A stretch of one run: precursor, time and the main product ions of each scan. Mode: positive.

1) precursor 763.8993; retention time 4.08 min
(120.081, 4)
(130.049, 6)
(136.076, 4)
(147.077, 21)
(155.083, 6)
(183.149, 12)
(211.143, 5)
(213.088, 4)
(217.134, 11)
(227.104, 9)
(229.156, 6)
(230.114, 7)
(235.144, 7)
(244.130, 100)
(245.130, 22)
(252.134, 5)
(263.138, 7)
(282.108, 4)
(326.207, 13)
(337.223, 17)
(357.216, 4)
(360.189, 6)
(361.194, 5)
(365.218, 13)
(366.218, 5)
(538.358, 4)
(609.338, 8)
(656.323, 11)

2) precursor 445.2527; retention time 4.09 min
(110.074, 5)
(119.052, 4)
(120.083, 11)
(127.089, 17)
(136.079, 100)
(137.081, 13)
(155.085, 41)
(183.153, 7)
(217.138, 58)
(218.141, 13)
(229.159, 73)
(230.162, 9)
(233.133, 5)
(235.149, 31)
(236.151, 7)
(240.175, 4)
(245.132, 31)
(246.136, 5)
(252.138, 4)
(261.128, 5)
(263.144, 11)
(286.181, 19)
(287.184, 5)
(302.155, 7)
(337.228, 4)
(383.236, 27)
(384.237, 5)
(399.209, 21)

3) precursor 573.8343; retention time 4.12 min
(116.076, 6)
(120.086, 8)
(126.059, 6)
(167.125, 6)
(171.156, 77)
(172.158, 9)
(195.120, 8)
(198.094, 5)
(199.114, 6)
(199.151, 29)
(217.141, 25)
(227.111, 8)
(229.163, 15)
(245.136, 15)
(342.194, 9)
(344.195, 5)
(376.697, 5)
(425.224, 13)
(426.232, 47)
(426.734, 19)
(427.235, 8)
(455.280, 8)
(474.762, 100)
(475.263, 55)
(475.763, 16)
(476.271, 5)
(494.239, 8)
(508.257, 8)

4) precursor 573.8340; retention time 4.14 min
(116.076, 13)
(120.085, 15)
(126.059, 7)
(136.082, 6)
(171.156, 71)
(172.158, 7)
(183.156, 7)
(195.122, 6)
(199.152, 25)
(217.142, 21)
(227.110, 9)
(229.165, 15)
(245.137, 14)
(342.194, 6)
(344.195, 9)
(366.179, 6)
(425.223, 14)
(425.722, 7)
(426.232, 35)
(426.734, 18)
(427.233, 7)
(455.282, 8)
(474.762, 100)
(475.263, 52)
(475.766, 14)
(480.277, 6)
(486.285, 6)
(508.262, 10)

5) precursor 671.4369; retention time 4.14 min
(98.065, 2)
(120.086, 7)
(126.059, 5)
(167.125, 2)
(169.140, 3)
(171.156, 6)
(183.157, 2)
(195.121, 5)
(197.136, 3)
(199.152, 5)
(213.168, 2)
(217.141, 13)
(229.164, 3)
(230.121, 2)
(244.140, 3)
(245.137, 12)
(263.148, 12)
(279.181, 8)
(310.224, 3)
(341.197, 2)
(342.192, 5)
(360.205, 13)
(361.206, 4)
(376.236, 19)
(377.239, 5)
(473.293, 100)
(474.296, 28)
(475.299, 5)

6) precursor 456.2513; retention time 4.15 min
(86.100, 4)
(91.059, 4)
(102.058, 4)
(110.075, 9)
(116.075, 6)
(119.053, 4)
(120.084, 3)
(129.107, 7)
(130.069, 3)
(136.081, 100)
(137.084, 12)
(141.110, 4)
(155.089, 7)
(189.097, 4)
(211.152, 5)
(217.142, 4)
(229.163, 10)
(235.153, 25)
(263.145, 3)
(286.187, 7)
(290.121, 3)
(292.137, 13)
(383.243, 4)
(393.205, 5)
(405.225, 16)
(406.231, 3)
(439.212, 16)
(440.217, 3)

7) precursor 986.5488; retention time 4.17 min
(155.084, 7)
(183.152, 7)
(217.136, 12)
(229.157, 12)
(245.132, 17)
(252.138, 7)
(263.143, 9)
(326.213, 6)
(337.230, 25)
(338.230, 7)
(360.198, 13)
(365.225, 52)
(366.228, 13)
(383.234, 29)
(384.240, 6)
(399.209, 7)
(480.289, 100)
(481.292, 28)
(482.295, 5)
(609.345, 12)
(627.358, 20)
(628.364, 5)
(724.412, 36)
(725.414, 16)
(790.428, 6)
(871.483, 10)
(872.485, 6)
(986.549, 72)

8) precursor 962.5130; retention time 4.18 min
(217.138, 30)
(227.106, 47)
(229.158, 24)
(230.118, 16)
(244.132, 19)
(245.130, 33)
(268.168, 18)
(298.181, 17)
(326.176, 80)
(326.215, 32)
(383.236, 29)
(387.241, 17)
(415.237, 18)
(428.220, 16)
(471.231, 26)
(472.243, 17)
(473.249, 27)
(548.278, 100)
(549.283, 34)
(570.303, 42)
(628.351, 18)
(641.338, 16)
(740.403, 31)
(741.407, 18)
(792.404, 78)
(793.405, 41)
(887.477, 14)
(962.511, 99)

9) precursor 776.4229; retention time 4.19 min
(120.080, 5)
(169.133, 7)
(181.096, 4)
(197.128, 14)
(217.132, 4)
(230.113, 26)
(245.113, 100)
(246.116, 17)
(296.196, 20)
(298.174, 6)
(331.160, 12)
(342.181, 11)
(355.159, 10)
(395.263, 9)
(397.244, 7)
(427.268, 6)
(455.263, 12)
(472.288, 5)
(496.312, 5)
(527.281, 5)
(583.322, 29)
(584.325, 9)
(608.336, 5)
(626.352, 9)
(707.401, 10)
(708.404, 5)
(725.416, 16)
(726.417, 6)

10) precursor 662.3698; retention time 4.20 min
(120.080, 7)
(169.135, 4)
(181.097, 6)
(197.128, 9)
(199.108, 9)
(209.092, 6)
(217.133, 4)
(227.104, 6)
(230.112, 5)
(244.129, 7)
(245.113, 100)
(246.116, 11)
(280.168, 4)
(296.195, 8)
(298.175, 16)
(299.179, 5)
(341.180, 6)
(342.180, 15)
(355.158, 6)
(397.243, 22)
(398.246, 6)
(455.264, 10)
(472.288, 5)
(496.310, 20)
(497.311, 5)
(583.321, 23)
(584.324, 6)
(593.366, 6)

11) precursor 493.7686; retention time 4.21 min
(91.053, 11)
(110.070, 46)
(116.071, 62)
(120.079, 25)
(127.088, 16)
(129.100, 18)
(136.076, 100)
(137.081, 14)
(155.081, 51)
(169.132, 12)
(183.148, 77)
(197.129, 11)
(215.139, 14)
(217.133, 87)
(218.135, 13)
(229.154, 16)
(235.144, 47)
(240.169, 17)
(245.128, 34)
(251.144, 11)
(252.133, 29)
(261.118, 17)
(263.137, 26)
(269.160, 13)
(337.223, 49)
(365.217, 30)
(399.200, 34)
(400.202, 13)

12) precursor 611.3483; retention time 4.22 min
(120.081, 12)
(126.054, 5)
(169.134, 18)
(195.113, 7)
(197.129, 36)
(201.124, 5)
(209.094, 6)
(217.134, 6)
(242.149, 4)
(245.114, 100)
(246.117, 12)
(296.197, 26)
(297.200, 6)
(314.183, 4)
(342.181, 18)
(343.183, 6)
(355.160, 5)
(367.269, 5)
(393.247, 5)
(395.264, 11)
(427.268, 6)
(455.265, 13)
(456.266, 4)
(472.291, 7)
(492.316, 8)
(555.329, 5)
(583.323, 18)
(584.325, 7)

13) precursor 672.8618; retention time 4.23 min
(120.080, 18)
(126.055, 9)
(129.103, 6)
(169.135, 8)
(171.113, 8)
(171.150, 9)
(183.148, 6)
(195.112, 8)
(197.128, 10)
(199.108, 12)
(199.145, 8)
(217.134, 21)
(229.155, 10)
(230.111, 6)
(244.128, 10)
(245.124, 16)
(246.130, 6)
(263.138, 8)
(279.170, 13)
(296.198, 8)
(341.183, 6)
(342.182, 6)
(360.191, 20)
(376.221, 20)
(377.224, 9)
(397.245, 12)
(473.275, 100)
(474.277, 41)

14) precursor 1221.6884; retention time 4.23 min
(169.135, 10)
(197.129, 14)
(229.152, 13)
(230.115, 14)
(296.195, 18)
(326.210, 8)
(341.181, 10)
(342.183, 14)
(367.274, 10)
(395.266, 25)
(455.266, 27)
(492.315, 10)
(583.325, 25)
(584.327, 18)
(682.393, 10)
(781.454, 10)
(827.430, 66)
(828.433, 34)
(829.437, 21)
(849.522, 15)
(850.523, 13)
(926.497, 12)
(927.503, 11)
(977.579, 30)
(978.588, 12)
(1025.572, 11)
(1026.559, 10)
(1221.688, 100)

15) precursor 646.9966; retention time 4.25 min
(110.071, 28)
(120.082, 34)
(169.136, 31)
(183.150, 27)
(195.112, 18)
(197.127, 18)
(211.145, 20)
(217.130, 16)
(226.118, 28)
(229.153, 20)
(235.118, 15)
(266.124, 28)
(278.150, 15)
(296.162, 15)
(315.149, 22)
(323.167, 15)
(326.206, 19)
(331.163, 30)
(363.174, 31)
(363.206, 15)
(420.219, 17)
(428.214, 56)
(429.216, 19)
(462.230, 14)
(500.233, 14)
(532.235, 28)
(533.238, 17)
(645.321, 100)

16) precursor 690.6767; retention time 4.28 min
(110.072, 27)
(116.071, 25)
(120.081, 47)
(183.150, 26)
(195.114, 35)
(212.141, 24)
(216.095, 24)
(226.119, 25)
(229.154, 50)
(235.116, 21)
(244.130, 32)
(245.117, 23)
(252.134, 22)
(269.107, 37)
(278.150, 35)
(296.159, 30)
(323.171, 35)
(331.160, 34)
(332.162, 18)
(363.175, 22)
(377.220, 20)
(380.167, 24)
(397.164, 31)
(428.213, 100)
(429.215, 49)
(485.240, 20)
(526.272, 25)
(673.345, 26)

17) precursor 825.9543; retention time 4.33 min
(101.071, 8)
(169.134, 13)
(197.128, 21)
(199.107, 28)
(227.102, 43)
(229.118, 18)
(229.154, 8)
(230.113, 28)
(244.127, 10)
(247.128, 13)
(296.195, 27)
(331.159, 16)
(342.180, 10)
(344.179, 100)
(345.181, 23)
(395.263, 16)
(397.242, 11)
(455.262, 15)
(472.284, 7)
(486.267, 8)
(583.319, 48)
(584.323, 13)
(608.331, 8)
(626.347, 13)
(707.406, 20)
(708.396, 8)
(725.414, 44)
(726.417, 13)

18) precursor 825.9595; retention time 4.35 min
(169.135, 14)
(197.129, 22)
(199.108, 27)
(217.133, 11)
(227.102, 51)
(229.120, 23)
(229.156, 11)
(230.114, 36)
(244.130, 13)
(245.127, 12)
(247.129, 11)
(296.197, 28)
(298.179, 10)
(331.162, 15)
(342.180, 15)
(344.181, 100)
(345.184, 20)
(395.264, 16)
(397.243, 10)
(455.263, 20)
(555.331, 12)
(583.323, 48)
(584.324, 19)
(626.351, 18)
(707.411, 20)
(708.405, 12)
(725.417, 35)
(726.418, 17)

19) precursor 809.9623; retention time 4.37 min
(86.097, 2)
(126.055, 2)
(169.134, 3)
(183.152, 2)
(195.111, 3)
(197.126, 8)
(200.140, 8)
(215.137, 2)
(228.136, 3)
(229.155, 4)
(244.128, 2)
(245.121, 3)
(263.139, 36)
(264.142, 7)
(298.175, 2)
(308.193, 6)
(360.191, 100)
(361.195, 22)
(362.197, 3)
(391.233, 2)
(409.248, 3)
(459.257, 3)
(537.302, 4)
(541.304, 2)
(610.347, 2)
(620.336, 2)
(638.349, 4)
(639.353, 2)

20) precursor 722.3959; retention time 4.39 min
(120.080, 36)
(129.102, 44)
(169.133, 60)
(171.116, 77)
(183.151, 55)
(197.129, 57)
(199.110, 65)
(205.116, 40)
(213.127, 49)
(226.119, 43)
(227.107, 44)
(229.154, 86)
(230.113, 72)
(244.128, 95)
(245.117, 45)
(263.142, 49)
(278.147, 36)
(280.165, 42)
(296.202, 42)
(298.175, 100)
(314.174, 35)
(326.205, 42)
(342.184, 35)
(344.181, 51)
(376.224, 36)
(383.220, 36)
(397.245, 52)
(485.232, 38)

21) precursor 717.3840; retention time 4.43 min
(120.080, 14)
(169.133, 40)
(197.128, 10)
(217.134, 10)
(229.153, 8)
(245.113, 100)
(246.116, 14)
(268.200, 12)
(292.128, 18)
(296.195, 11)
(310.138, 25)
(311.142, 7)
(342.179, 21)
(355.157, 10)
(358.210, 8)
(381.210, 39)
(409.207, 56)
(410.209, 10)
(427.267, 11)
(455.263, 22)
(472.289, 13)
(480.279, 12)
(486.270, 8)
(508.275, 42)
(509.275, 13)
(583.320, 42)
(584.323, 18)
(607.343, 10)

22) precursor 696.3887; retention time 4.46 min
(86.096, 7)
(120.081, 7)
(126.052, 6)
(155.118, 7)
(183.112, 6)
(195.112, 8)
(197.128, 8)
(200.139, 49)
(211.144, 7)
(217.133, 12)
(226.117, 6)
(228.134, 12)
(245.113, 100)
(246.117, 10)
(308.193, 11)
(342.179, 20)
(355.161, 6)
(391.233, 6)
(409.242, 8)
(427.267, 15)
(428.207, 6)
(455.263, 16)
(472.289, 9)
(537.297, 7)
(555.326, 9)
(583.321, 27)
(584.320, 13)
(638.347, 17)

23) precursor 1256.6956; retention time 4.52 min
(120.079, 8)
(245.113, 100)
(246.116, 9)
(246.122, 9)
(340.159, 15)
(355.160, 17)
(356.149, 8)
(373.171, 14)
(453.245, 10)
(455.263, 10)
(472.291, 11)
(473.287, 7)
(540.274, 8)
(583.324, 66)
(584.323, 16)
(625.360, 8)
(636.337, 13)
(638.348, 11)
(653.359, 39)
(654.358, 12)
(682.390, 12)
(683.390, 8)
(827.426, 77)
(828.433, 50)
(829.431, 11)
(926.508, 9)
(1032.605, 17)
(1033.614, 11)

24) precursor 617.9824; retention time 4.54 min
(84.042, 17)
(110.071, 26)
(120.080, 54)
(130.051, 24)
(145.060, 18)
(147.076, 38)
(155.093, 21)
(195.112, 20)
(217.134, 21)
(227.104, 27)
(229.151, 28)
(235.118, 27)
(244.128, 100)
(245.128, 28)
(259.131, 20)
(266.122, 24)
(278.148, 31)
(296.158, 35)
(324.153, 20)
(339.052, 30)
(341.182, 81)
(342.182, 18)
(363.175, 45)
(395.230, 24)
(419.713, 24)
(420.223, 18)
(540.002, 42)
(607.813, 18)

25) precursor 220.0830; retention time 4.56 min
(58.062, 5)
(84.081, 5)
(87.957, 5)
(91.055, 5)
(92.059, 10)
(95.060, 5)
(107.052, 4)
(109.075, 4)
(116.044, 4)
(118.065, 16)
(118.916, 5)
(124.111, 4)
(127.914, 5)
(128.049, 32)
(129.051, 8)
(130.065, 6)
(131.063, 7)
(135.084, 5)
(144.082, 4)
(146.060, 100)
(147.061, 15)
(148.067, 4)
(156.043, 8)
(159.059, 6)
(165.088, 4)
(177.069, 4)
(187.080, 5)
(187.121, 4)

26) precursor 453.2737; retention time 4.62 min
(84.085, 8)
(110.073, 8)
(120.083, 7)
(129.102, 7)
(138.071, 5)
(159.095, 9)
(171.110, 5)
(182.107, 5)
(214.216, 5)
(239.213, 5)
(256.170, 6)
(256.237, 100)
(257.240, 22)
(259.222, 5)
(280.231, 6)
(321.055, 5)
(345.141, 5)
(351.235, 5)
(361.238, 5)
(381.284, 9)
(382.285, 5)
(392.156, 4)
(400.236, 5)
(409.243, 5)
(417.755, 13)
(420.212, 4)
(444.272, 5)
(453.275, 20)

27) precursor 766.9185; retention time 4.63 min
(120.082, 26)
(129.101, 26)
(169.133, 60)
(183.148, 32)
(199.108, 40)
(213.122, 21)
(227.101, 42)
(229.118, 33)
(229.152, 39)
(230.110, 23)
(244.127, 22)
(245.120, 21)
(263.143, 19)
(292.126, 20)
(310.138, 38)
(314.189, 20)
(342.182, 46)
(344.179, 100)
(381.212, 50)
(409.206, 90)
(455.265, 22)
(480.278, 21)
(481.291, 28)
(508.272, 79)
(509.266, 25)
(583.321, 57)
(584.319, 28)
(608.334, 24)

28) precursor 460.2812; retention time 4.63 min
(86.096, 19)
(110.070, 11)
(129.104, 26)
(130.065, 10)
(159.081, 10)
(161.098, 9)
(192.104, 10)
(223.078, 17)
(256.237, 100)
(257.240, 11)
(264.099, 13)
(269.091, 14)
(279.136, 10)
(282.105, 12)
(283.125, 10)
(296.167, 14)
(325.141, 18)
(326.145, 13)
(356.186, 11)
(357.184, 13)
(366.164, 10)
(375.191, 10)
(379.744, 10)
(381.276, 9)
(382.289, 9)
(402.215, 9)
(424.759, 9)
(460.279, 38)

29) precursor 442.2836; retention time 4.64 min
(110.071, 18)
(116.072, 13)
(129.102, 19)
(168.145, 12)
(173.087, 8)
(187.072, 7)
(191.143, 21)
(197.129, 9)
(215.141, 7)
(227.182, 8)
(239.214, 8)
(254.258, 10)
(256.238, 100)
(257.243, 21)
(280.238, 11)
(281.238, 7)
(292.108, 13)
(297.265, 13)
(298.248, 8)
(310.119, 6)
(311.128, 8)
(335.282, 8)
(355.301, 7)
(363.279, 12)
(364.282, 9)
(381.282, 27)
(382.284, 10)
(399.307, 7)

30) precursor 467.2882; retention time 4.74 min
(116.072, 5)
(195.075, 5)
(195.149, 5)
(233.188, 17)
(235.119, 23)
(249.126, 4)
(254.259, 5)
(256.238, 100)
(257.242, 25)
(284.131, 4)
(296.195, 5)
(297.269, 5)
(298.247, 4)
(303.136, 4)
(345.241, 4)
(358.736, 5)
(364.260, 4)
(367.742, 6)
(408.770, 6)
(409.254, 5)
(418.203, 5)
(423.773, 4)
(431.769, 10)
(432.275, 8)
(434.250, 4)
(458.280, 7)
(464.222, 4)
(467.289, 28)

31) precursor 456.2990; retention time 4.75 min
(84.045, 4)
(86.096, 7)
(129.101, 4)
(155.081, 4)
(168.145, 8)
(177.148, 4)
(185.165, 5)
(191.149, 6)
(197.126, 7)
(200.102, 12)
(201.087, 7)
(211.143, 7)
(239.212, 6)
(241.083, 6)
(254.259, 11)
(255.257, 4)
(256.237, 100)
(257.241, 10)
(258.108, 4)
(263.164, 4)
(263.214, 5)
(280.239, 4)
(297.263, 4)
(298.249, 5)
(315.275, 4)
(363.277, 10)
(381.284, 35)
(382.289, 9)

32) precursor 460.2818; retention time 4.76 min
(86.101, 5)
(95.086, 4)
(116.066, 4)
(120.081, 6)
(136.075, 5)
(161.095, 10)
(162.102, 5)
(173.130, 4)
(175.115, 4)
(187.069, 4)
(201.122, 5)
(202.127, 4)
(214.215, 4)
(256.238, 100)
(257.240, 19)
(263.165, 5)
(266.130, 4)
(298.251, 4)
(367.747, 5)
(368.252, 5)
(378.197, 4)
(380.252, 5)
(381.279, 6)
(416.247, 4)
(424.765, 13)
(425.267, 4)
(433.249, 4)
(460.280, 28)

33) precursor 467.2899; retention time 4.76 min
(110.068, 8)
(120.081, 5)
(129.103, 7)
(168.142, 4)
(183.153, 6)
(186.126, 4)
(190.101, 5)
(233.191, 16)
(235.119, 16)
(256.238, 100)
(257.241, 21)
(325.135, 4)
(336.718, 4)
(358.740, 4)
(363.280, 4)
(367.738, 4)
(408.764, 4)
(417.256, 4)
(422.765, 5)
(431.773, 15)
(432.275, 7)
(432.770, 5)
(433.242, 5)
(435.221, 4)
(458.277, 5)
(458.785, 8)
(465.194, 5)
(467.286, 22)

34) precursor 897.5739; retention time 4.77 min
(91.061, 5)
(101.888, 4)
(124.110, 4)
(127.089, 4)
(169.138, 5)
(183.151, 5)
(202.080, 4)
(227.104, 6)
(232.124, 4)
(233.227, 4)
(244.135, 6)
(247.127, 5)
(256.237, 25)
(257.241, 5)
(326.196, 5)
(449.102, 4)
(456.185, 5)
(477.333, 5)
(585.931, 5)
(616.291, 4)
(642.346, 5)
(684.351, 4)
(741.037, 4)
(759.878, 4)
(781.420, 5)
(793.855, 4)
(879.562, 8)
(897.574, 100)

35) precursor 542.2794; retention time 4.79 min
(102.053, 33)
(110.071, 26)
(113.071, 24)
(116.071, 36)
(120.081, 38)
(129.103, 38)
(136.075, 21)
(159.089, 26)
(183.149, 43)
(197.125, 22)
(200.118, 21)
(211.146, 32)
(213.088, 44)
(215.142, 23)
(218.091, 21)
(229.154, 100)
(233.141, 25)
(261.135, 23)
(269.101, 20)
(342.178, 41)
(358.186, 20)
(362.156, 20)
(386.179, 28)
(392.169, 24)
(399.190, 20)
(429.218, 20)
(460.241, 19)
(539.262, 26)

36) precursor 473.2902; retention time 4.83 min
(110.071, 7)
(120.081, 14)
(129.066, 12)
(129.102, 7)
(155.116, 11)
(169.153, 12)
(170.061, 8)
(171.071, 8)
(184.116, 7)
(197.126, 19)
(200.104, 11)
(201.089, 14)
(217.134, 9)
(219.149, 10)
(229.151, 10)
(231.109, 7)
(244.129, 11)
(254.260, 12)
(256.238, 100)
(257.240, 17)
(258.242, 8)
(280.235, 14)
(282.117, 7)
(297.263, 9)
(359.166, 8)
(371.303, 9)
(381.286, 34)
(382.286, 9)

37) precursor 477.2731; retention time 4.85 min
(110.070, 19)
(116.071, 13)
(120.082, 14)
(129.103, 18)
(130.109, 13)
(137.107, 15)
(141.069, 15)
(147.122, 13)
(155.091, 21)
(166.060, 14)
(171.110, 18)
(173.090, 17)
(185.186, 13)
(223.155, 15)
(231.108, 14)
(233.091, 15)
(245.151, 19)
(256.239, 100)
(257.244, 21)
(258.144, 12)
(290.166, 13)
(335.158, 15)
(363.276, 16)
(369.197, 13)
(381.288, 17)
(405.158, 12)
(455.752, 15)
(474.795, 16)

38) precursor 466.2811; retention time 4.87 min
(120.079, 18)
(129.102, 11)
(130.104, 11)
(136.074, 8)
(170.048, 10)
(183.149, 9)
(199.109, 12)
(200.105, 18)
(201.089, 10)
(207.112, 9)
(211.142, 18)
(237.114, 8)
(238.126, 10)
(244.130, 8)
(254.259, 11)
(256.239, 100)
(257.239, 26)
(265.174, 9)
(275.175, 8)
(280.262, 11)
(294.098, 10)
(297.264, 12)
(344.156, 8)
(355.302, 8)
(381.284, 41)
(399.297, 10)
(431.772, 13)
(432.273, 10)

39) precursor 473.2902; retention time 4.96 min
(86.096, 20)
(110.072, 12)
(110.093, 12)
(116.073, 13)
(120.081, 83)
(145.063, 11)
(155.080, 13)
(159.091, 13)
(168.145, 15)
(183.152, 13)
(186.089, 12)
(191.147, 12)
(199.108, 13)
(211.143, 15)
(216.102, 11)
(220.200, 13)
(221.128, 11)
(223.178, 21)
(227.119, 14)
(254.260, 15)
(256.239, 100)
(269.184, 27)
(280.240, 12)
(312.133, 14)
(312.193, 17)
(363.272, 16)
(381.282, 35)
(382.290, 21)

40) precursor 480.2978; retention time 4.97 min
(99.081, 17)
(102.081, 14)
(108.044, 15)
(120.081, 33)
(129.065, 13)
(129.103, 27)
(132.107, 13)
(146.063, 22)
(155.089, 14)
(156.114, 13)
(183.119, 17)
(183.155, 16)
(186.091, 14)
(188.073, 40)
(189.072, 15)
(205.097, 17)
(213.133, 14)
(221.126, 15)
(244.168, 15)
(249.125, 14)
(249.151, 15)
(254.256, 13)
(256.237, 100)
(280.237, 15)
(332.203, 13)
(363.275, 16)
(381.287, 36)
(453.219, 15)

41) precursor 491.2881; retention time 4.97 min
(93.073, 11)
(98.061, 11)
(98.100, 11)
(110.071, 29)
(120.080, 13)
(129.101, 11)
(130.092, 12)
(135.029, 11)
(136.157, 10)
(183.149, 14)
(187.065, 12)
(199.128, 11)
(201.146, 11)
(214.057, 100)
(215.057, 21)
(229.158, 14)
(256.239, 58)
(337.224, 14)
(341.202, 12)
(361.147, 12)
(364.206, 12)
(388.818, 11)
(406.220, 11)
(435.174, 50)
(437.221, 13)
(455.767, 12)
(470.282, 11)
(491.285, 16)

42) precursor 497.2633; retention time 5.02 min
(110.070, 8)
(129.104, 9)
(130.065, 29)
(131.068, 5)
(132.043, 13)
(145.066, 5)
(157.077, 35)
(158.061, 36)
(159.066, 6)
(159.083, 6)
(161.096, 100)
(162.100, 14)
(173.091, 5)
(175.087, 56)
(176.087, 6)
(183.116, 5)
(203.082, 63)
(204.083, 9)
(221.092, 19)
(222.096, 6)
(252.099, 5)
(266.124, 6)
(271.188, 6)
(277.177, 5)
(333.172, 4)
(337.189, 5)
(406.164, 7)
(495.244, 5)

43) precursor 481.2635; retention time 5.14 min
(64.039, 10)
(89.061, 10)
(90.979, 9)
(110.070, 16)
(120.081, 16)
(129.106, 22)
(158.088, 10)
(172.099, 15)
(173.018, 9)
(175.129, 10)
(188.075, 23)
(201.086, 9)
(217.082, 11)
(224.085, 10)
(233.190, 11)
(236.104, 10)
(277.177, 17)
(280.041, 10)
(280.141, 14)
(284.969, 10)
(341.251, 9)
(367.651, 10)
(371.009, 10)
(388.188, 10)
(388.752, 9)
(405.660, 9)
(479.237, 10)
(481.261, 100)

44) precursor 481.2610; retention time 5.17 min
(84.046, 9)
(84.083, 9)
(86.097, 11)
(87.047, 11)
(101.072, 8)
(105.033, 18)
(110.072, 10)
(113.071, 8)
(120.083, 10)
(129.100, 16)
(185.130, 11)
(201.130, 10)
(226.113, 9)
(229.076, 13)
(233.192, 9)
(244.133, 8)
(264.107, 11)
(269.076, 12)
(276.146, 9)
(276.172, 10)
(283.033, 8)
(284.271, 14)
(299.787, 10)
(305.081, 8)
(306.129, 9)
(453.707, 9)
(457.551, 8)
(481.262, 100)

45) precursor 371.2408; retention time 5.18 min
(84.086, 8)
(109.105, 7)
(116.073, 6)
(129.103, 9)
(149.060, 6)
(169.071, 12)
(171.083, 7)
(177.068, 7)
(177.128, 6)
(183.085, 7)
(186.091, 6)
(190.122, 7)
(206.058, 15)
(229.115, 6)
(241.080, 6)
(248.911, 7)
(266.125, 13)
(269.113, 6)
(273.135, 9)
(289.062, 6)
(290.153, 6)
(293.166, 6)
(305.040, 10)
(308.865, 6)
(329.192, 29)
(330.197, 6)
(369.153, 6)
(371.241, 100)

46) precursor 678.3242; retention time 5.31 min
(52.021, 5)
(116.070, 14)
(119.023, 5)
(183.148, 63)
(184.151, 6)
(197.128, 5)
(211.144, 71)
(212.145, 16)
(229.153, 10)
(240.041, 11)
(257.067, 5)
(258.051, 36)
(259.052, 5)
(269.064, 10)
(283.237, 5)
(305.861, 4)
(321.107, 4)
(323.167, 6)
(325.130, 100)
(326.133, 16)
(326.209, 32)
(327.129, 5)
(327.207, 10)
(353.125, 67)
(354.125, 22)
(422.176, 4)
(450.177, 17)
(524.631, 4)

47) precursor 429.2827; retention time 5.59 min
(105.072, 2)
(107.057, 2)
(117.039, 3)
(120.097, 2)
(127.022, 2)
(129.075, 2)
(129.099, 5)
(130.089, 3)
(133.066, 5)
(133.089, 2)
(136.991, 2)
(147.079, 2)
(156.075, 2)
(172.096, 4)
(223.161, 2)
(243.044, 2)
(252.237, 3)
(277.705, 3)
(309.051, 2)
(325.156, 2)
(343.185, 2)
(349.106, 4)
(360.963, 2)
(369.140, 3)
(377.247, 2)
(387.238, 13)
(402.823, 2)
(429.283, 100)

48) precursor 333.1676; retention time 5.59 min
(84.079, 11)
(84.960, 29)
(93.069, 11)
(95.061, 13)
(95.094, 12)
(98.983, 11)
(107.090, 18)
(115.099, 12)
(157.012, 11)
(162.087, 11)
(172.104, 11)
(174.128, 12)
(200.068, 11)
(203.037, 12)
(230.121, 13)
(231.095, 11)
(233.104, 15)
(241.040, 11)
(244.133, 11)
(247.108, 12)
(251.108, 11)
(252.196, 12)
(260.134, 11)
(271.211, 15)
(277.103, 15)
(305.129, 13)
(329.103, 14)
(333.167, 100)

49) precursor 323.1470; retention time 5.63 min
(84.956, 10)
(103.058, 7)
(105.035, 12)
(117.076, 8)
(119.089, 9)
(121.095, 7)
(129.100, 13)
(138.061, 8)
(140.918, 8)
(142.943, 8)
(159.044, 9)
(159.130, 8)
(160.097, 8)
(177.099, 7)
(178.180, 7)
(197.084, 17)
(216.986, 9)
(233.105, 8)
(247.102, 10)
(251.124, 23)
(252.144, 9)
(261.096, 8)
(278.022, 15)
(280.018, 14)
(283.097, 8)
(303.173, 10)
(317.073, 11)
(323.147, 100)

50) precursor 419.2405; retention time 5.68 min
(88.061, 7)
(120.084, 6)
(130.938, 6)
(138.095, 6)
(147.125, 6)
(154.042, 6)
(167.079, 6)
(172.099, 6)
(177.023, 6)
(179.126, 6)
(183.158, 6)
(197.135, 6)
(197.171, 6)
(217.116, 6)
(224.035, 6)
(254.068, 7)
(269.276, 6)
(284.128, 7)
(285.124, 6)
(304.837, 9)
(326.709, 6)
(331.221, 9)
(347.243, 6)
(349.013, 7)
(370.225, 7)
(372.252, 6)
(389.032, 6)
(419.240, 100)

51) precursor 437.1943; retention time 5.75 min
(86.096, 10)
(97.066, 10)
(103.020, 10)
(110.069, 16)
(111.087, 9)
(113.103, 10)
(119.071, 10)
(122.106, 10)
(131.090, 11)
(147.106, 9)
(160.093, 10)
(162.095, 10)
(172.096, 9)
(187.052, 10)
(204.098, 11)
(207.050, 15)
(212.080, 10)
(217.123, 11)
(237.189, 10)
(266.247, 28)
(281.937, 10)
(297.243, 100)
(298.246, 29)
(304.192, 10)
(315.065, 10)
(324.185, 17)
(379.210, 9)
(437.191, 44)

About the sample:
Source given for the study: environmental samples
MS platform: maXis
Preparation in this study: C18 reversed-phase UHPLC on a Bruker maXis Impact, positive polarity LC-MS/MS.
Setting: cave
Material: bacterial isolate
Study: Cave Bacteria Metabolic Profiling
Tags: Cave Bacteria
MassIVE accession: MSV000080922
